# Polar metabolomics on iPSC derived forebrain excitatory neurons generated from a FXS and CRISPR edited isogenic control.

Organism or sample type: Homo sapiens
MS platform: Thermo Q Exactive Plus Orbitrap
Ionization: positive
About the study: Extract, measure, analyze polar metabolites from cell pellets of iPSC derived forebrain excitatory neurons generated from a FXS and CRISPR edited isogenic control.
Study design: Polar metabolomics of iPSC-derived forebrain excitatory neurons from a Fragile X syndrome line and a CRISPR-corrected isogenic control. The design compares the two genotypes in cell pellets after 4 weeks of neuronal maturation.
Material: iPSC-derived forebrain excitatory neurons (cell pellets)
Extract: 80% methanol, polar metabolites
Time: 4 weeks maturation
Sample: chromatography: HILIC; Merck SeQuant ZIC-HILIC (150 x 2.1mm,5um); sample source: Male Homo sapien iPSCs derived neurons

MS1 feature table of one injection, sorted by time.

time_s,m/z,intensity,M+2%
858,228.123,2.2e4,-
858,183.113,1.9e4,-
860,186.112,3.0e4,-
860,185.128,2.3e4,-
861,126.078,2.1e4,-
861,84.064,2.0e4,-
861,137.107,1.9e4,-
861,213.215,1.9e4,-
862,70.066,2.3e5,-
862,204.008,3.2e4,-
862,159.100,2.9e4,-
862,227.102,2.8e4,-
862,154.098,2.2e4,-
862,187.108,2.0e4,-
864,100.112,4.7e5,-
864,149.071,2.2e4,-
864,181.122,2.2e4,-
864,106.051,1.8e4,-
865,107.061,3.1e4,-
865,188.107,2.1e4,-
867,118.082,6.4e4,-
867,160.116,3.0e4,-
867,181.031,2.2e4,-
867,223.119,2.0e4,-
868,96.081,2.7e5,-
868,192.102,2.2e4,-
868,121.065,1.7e4,-
870,179.154,2.6e4,-
870,196.133,2.2e4,-
870,230.175,2.0e4,-
871,114.092,5.0e5,-
871,140.070,2.9e4,-
871,314.269,2.4e4,-
871,203.107,2.4e4,-
871,126.103,2.2e4,-
871,198.007,1.8e4,-
873,219.983,2.8e4,-
873,108.056,2.4e4,-
873,159.076,1.8e4,-
874,70.066,2.4e5,-
874,119.086,1.4e5,-
874,124.041,1.1e5,-
876,127.098,9.4e4,-
876,107.049,2.7e4,-
876,354.866,2.2e4,-
876,170.093,2.1e4,-
876,183.102,1.9e4,-
876,164.070,1.7e4,-
878,123.092,3.1e4,-
878,164.120,1.8e4,-
880,114.092,5.0e5,-
880,124.938,2.2e4,-
880,167.081,1.9e4,-
880,192.175,1.8e4,-
880,96.056,1.8e4,-
881,198.001,2.5e4,-
881,297.242,1.9e4,-
881,252.159,1.8e4,-
881,185.128,1.7e4,-
883,177.127,2.5e4,-
883,126.128,2.2e4,-
883,152.057,2.1e4,-
883,167.093,1.8e4,-
883,164.115,1.8e4,-
884,212.086,3.7e4,-
884,239.106,2.6e4,-
884,280.984,2.0e4,-
884,84.056,1.7e4,-
886,97.992,3.3e5,-
886,74.095,1.1e5,-
886,118.082,5.7e4,-
886,242.907,3.0e4,-
886,194.154,2.3e4,-
886,260.011,2.2e4,-
886,103.076,2.1e4,-
886,206.190,2.0e4,-
887,322.873,2.6e4,-
887,376.848,2.2e4,-
887,175.131,2.1e4,-
887,87.100,1.9e4,-
887,198.124,1.8e4,-
889,83.050,2.4e4,-
889,341.880,2.3e4,-
889,185.184,1.9e4,-
890,100.112,4.5e5,-
890,118.091,6.8e4,-
890,74.117,2.7e4,-
890,190.134,2.6e4,-
890,242.999,2.2e4,-
890,229.235,1.9e4,-
890,275.175,1.8e4,-
891,118.069,2.4e4,-
891,158.137,2.3e4,-
891,206.154,1.8e4,-
891,188.107,1.8e4,-
893,115.054,2.0e4,-
893,260.880,1.8e4,-
893,183.113,1.6e4,-
894,120.091,4.0e4,-
894,108.081,2.9e4,-
894,131.082,2.4e4,-
894,105.074,2.3e4,-
894,135.077,2.1e4,-
894,181.097,2.0e4,-
894,168.077,1.9e4,-
894,178.086,1.9e4,-
896,183.102,2.4e4,-
896,276.975,2.3e4,-
896,328.223,1.9e4,-
896,155.107,1.9e4,-
896,340.884,1.8e4,-
897,100.112,4.5e5,-
897,115.123,2.6e5,-
897,204.007,3.1e4,-
897,120.056,2.2e4,-
897,129.070,1.9e4,-
899,314.269,3.0e4,-
899,145.108,2.6e4,-
899,184.133,2.5e4,-
899,148.087,2.4e4,-
899,484.976,1.9e4,-
899,119.093,1.6e4,-
900,171.959,2.1e4,-
900,164.070,1.8e4,-
902,142.052,2.1e4,-
902,176.122,1.6e4,-
903,212.165,2.6e4,-
903,212.109,2.0e4,-
905,74.090,4.8e4,-
905,124.938,2.5e4,-
905,260.011,2.3e4,-
906,96.081,2.5e5,-
906,89.079,1.7e5,-
907,95.061,4.5e5,-
907,185.128,2.1e4,-
907,170.129,2.0e4,-
907,108.081,1.8e4,-
909,240.171,2.8e4,-
909,149.082,2.6e4,-
909,199.108,2.2e4,-
909,140.986,1.9e4,-
910,285.181,2.4e4,-
910,146.154,2.1e4,-
910,135.077,1.9e4,-
910,234.149,1.9e4,-
912,131.118,4.5e5,-
912,154.097,2.5e4,-
912,126.128,2.3e4,-
912,97.085,2.1e4,-
912,244.902,2.0e4,-
913,127.123,2.6e4,-
913,133.086,2.3e4,-
913,170.154,1.8e4,-
915,100.112,4.8e5,-
915,156.991,1.7e5,-
915,74.095,1.1e5,-
915,314.269,2.5e4,-
915,133.105,2.4e4,-
915,152.057,1.7e4,-
916,124.041,1.1e5,-
916,209.165,2.5e4,-
918,118.082,6.5e4,-
918,283.165,3.0e4,-
918,115.055,2.5e4,-
918,251.070,2.1e4,-
918,198.087,1.8e4,-
919,204.098,2.6e4,-
919,223.119,2.2e4,-
919,121.101,2.0e4,-
919,103.076,1.8e4,-
919,160.153,1.7e4,-
921,160.116,2.6e4,-
921,118.074,2.5e4,-
921,182.118,2.3e4,-
921,326.280,2.1e4,-
922,148.087,2.2e4,-
922,211.144,2.0e4,-
922,174.113,1.9e4,-
922,105.074,1.7e4,-
923,70.066,2.6e5,-
923,118.083,6.6e4,-
923,159.100,2.8e4,-
923,201.123,2.2e4,-
925,197.129,2.9e4,-
925,213.215,2.4e4,-
925,107.049,2.4e4,-
925,382.865,2.1e4,-
926,212.085,5.2e4,-
926,230.175,2.1e4,-
926,126.103,2.0e4,-
926,110.097,1.9e4,-
928,164.120,2.1e4,-
928,299.949,2.0e4,-
928,200.165,2.0e4,-
929,181.031,2.4e4,-
929,235.080,2.3e4,-
929,173.129,2.2e4,-
929,206.190,2.2e4,-
929,140.070,1.9e4,-
929,203.956,1.9e4,-
929,228.196,1.8e4,-
931,140.021,2.9e4,-
931,149.071,2.6e4,-
931,97.065,2.5e4,-
931,187.108,2.3e4,-
931,159.076,1.9e4,-
931,238.144,1.7e4,-
932,171.157,2.5e4,-
932,137.082,2.0e4,-
932,203.107,1.9e4,-
934,96.081,2.5e5,-
934,135.077,2.2e4,-
934,168.077,1.9e4,-
935,145.986,2.6e4,-
935,118.069,2.5e4,-
935,137.107,2.2e4,-
935,234.149,1.8e4,-
935,164.070,1.8e4,-
935,328.160,1.8e4,-
937,128.954,2.7e5,-
937,229.236,2.6e4,-
937,188.107,2.1e4,-
937,213.148,2.0e4,-
938,195.138,2.8e4,-
938,142.052,2.6e4,-
938,190.134,1.9e4,-
938,212.081,1.8e4,-
938,154.098,1.7e4,-
939,121.101,1.8e4,-
941,180.138,2.9e4,-
941,125.096,2.0e4,-
941,103.076,1.8e4,-
942,175.131,2.0e4,-
942,108.081,1.7e4,-
944,83.061,2.8e5,-
944,186.112,2.9e4,-
944,194.137,2.8e4,-
944,242.999,2.1e4,-
944,140.070,1.6e4,-
945,120.091,4.8e4,-
945,110.097,2.9e4,-
947,97.065,2.3e4,-
947,177.127,1.9e4,-
947,83.050,1.8e4,-
948,74.095,1.0e5,-
948,140.070,2.5e4,-
948,106.051,2.4e4,-
948,126.078,1.9e4,-
951,83.061,2.4e5,-
951,155.107,2.7e4,-
951,131.082,2.2e4,-
951,89.073,2.2e4,-
951,181.031,2.0e4,-
951,199.170,1.8e4,-
952,74.095,1.2e5,-
952,278.202,1.9e4,-
954,157.134,3.5e5,-
954,70.066,2.8e5,-
954,184.181,2.6e5,-
954,213.215,3.3e4,-
954,165.102,3.2e4,-
954,275.934,2.8e4,-
954,235.180,2.1e4,-
954,214.228,2.0e4,-
955,96.081,4.0e5,-
955,124.041,1.0e5,-
955,167.081,2.5e4,-
955,149.082,2.3e4,-
955,137.082,2.2e4,-
955,198.124,2.1e4,-
955,230.175,1.9e4,-
957,121.101,2.4e4,-
957,241.216,2.2e4,-
957,133.105,2.2e4,-
957,196.133,2.1e4,-
957,203.107,2.0e4,-
957,220.169,1.8e4,-
958,227.200,2.0e4,-
958,201.123,1.9e4,-
958,187.144,1.8e4,-
960,236.995,2.0e4,-
961,183.102,2.1e4,-
963,83.061,2.8e5,-
963,212.085,5.4e4,-
964,86.097,3.2e5,-
964,204.098,2.8e4,-
964,196.170,2.2e4,-
964,121.084,2.1e4,-
964,200.128,2.0e4,-
964,108.056,2.0e4,-
964,97.085,1.9e4,-
964,77.071,1.6e4,-
964,187.108,1.6e4,-
966,118.082,6.9e4,-
966,85.051,2.7e4,-
966,167.090,2.1e4,-
966,276.975,2.0e4,-
966,240.171,1.8e4,-
967,223.119,2.5e4,-
967,126.103,2.1e4,-
968,174.112,2.1e4,-
968,162.091,2.0e4,-
968,260.880,2.0e4,-
968,118.099,1.9e4,-
968,185.117,1.9e4,-
968,164.120,1.8e4,-
970,155.107,3.0e4,-
970,162.076,1.9e4,-
970,164.070,1.8e4,-
971,74.117,3.1e4,-
971,164.115,1.9e4,-
974,74.091,6.7e4,-
976,300.983,1.9e4,-
976,216.123,1.6e4,-
977,140.070,2.1e4,-
979,118.083,6.3e4,-
979,74.076,3.1e4,-
979,235.180,1.6e4,-
980,297.242,2.3e4,-
980,269.247,2.0e4,-
982,154.097,2.0e4,-
983,206.117,1.8e4,-
